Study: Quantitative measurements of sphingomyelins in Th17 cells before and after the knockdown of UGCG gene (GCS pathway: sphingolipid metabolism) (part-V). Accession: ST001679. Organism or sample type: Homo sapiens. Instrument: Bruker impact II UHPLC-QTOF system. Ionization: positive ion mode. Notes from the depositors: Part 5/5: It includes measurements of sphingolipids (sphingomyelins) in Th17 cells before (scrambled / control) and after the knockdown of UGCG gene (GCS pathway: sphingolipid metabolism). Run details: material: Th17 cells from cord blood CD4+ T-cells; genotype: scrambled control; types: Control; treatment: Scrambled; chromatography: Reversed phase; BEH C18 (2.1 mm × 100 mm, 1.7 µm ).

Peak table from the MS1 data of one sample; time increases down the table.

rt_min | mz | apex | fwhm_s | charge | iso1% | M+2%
10.94 | 266.923 | 8.1e2 | 257 | - | - | -
10.95 | 601.467 | 9.0e2 | 60 | - | - | -
10.96 | 704.511 | 1.3e3 | 32 | - | - | -
10.96 | 238.084 | 7.9e2 | 35 | - | - | -
10.97 | 572.433 | 1.4e3 | 27 | - | - | -
10.97 | 333.279 | 9.1e2 | 223 | - | - | -
10.97 | 748.539 | 8.4e2 | 32 | - | - | -
10.98 | 528.407 | 1.6e3 | 19 | - | - | -
11.02 | 429.278 | 1.0e3 | 29 | - | - | -
11.02 | 242.282 | 4.0e3 | 512 | - | - | -
11.02 | 241.885 | 1.8e3 | 140 | - | - | -
11.05 | 440.355 | 1.1e3 | 22 | - | - | -
11.06 | 419.313 | 8.0e2 | 41 | - | - | -
11.07 | 596.219 | 8.5e2 | 95 | - | - | -
11.07 | 268.921 | 9.0e2 | 14 | - | - | -
11.11 | 789.677 | 9.7e2 | 25 | - | - | -
11.11 | 246.874 | 8.9e2 | 14 | - | - | -
11.13 | 262.103 | 7.8e2 | 18 | - | - | -
11.15 | 375.344 | 1.2e3 | 458 | - | - | -
11.17 | 239.887 | 1.9e3 | 260 | - | - | -
11.17 | 308.050 | 7.6e2 | 23 | - | - | -
11.19 | 424.210 | 9.0e2 | 50 | - | - | -
11.19 | 720.548 | 7.5e2 | 41 | - | - | -
11.28 | 736.571 | 7.9e2 | 25 | - | - | -
11.29 | 266.959 | 7.7e2 | 151 | - | - | -
11.30 | 413.304 | 7.5e2 | 25 | - | - | -
11.31 | 383.275 | 1.1e3 | 47 | - | - | -
11.32 | 514.873 | 8.1e2 | 51 | - | - | -
11.33 | 332.328 | 1.9e3 | 485 | - | - | -
11.33 | 510.295 | 7.8e2 | 230 | - | - | -
11.36 | 430.178 | 9.9e2 | 55 | - | - | -
11.37 | 339.285 | 9.4e2 | 9 | - | - | -
11.38 | 535.332 | 7.5e2 | 18 | - | - | -
11.40 | 453.194 | 9.2e2 | 206 | - | - | -
11.40 | 259.913 | 7.7e2 | 64 | - | - | -
11.40 | 221.860 | 8.3e2 | 185 | - | - | -
11.41 | 273.006 | 1.4e3 | 58 | - | - | -
11.41 | 499.312 | 9.1e2 | 211 | - | - | -
11.42 | 431.239 | 7.8e2 | 20 | - | - | -
11.43 | 659.479 | 8.2e2 | 366 | - | - | -
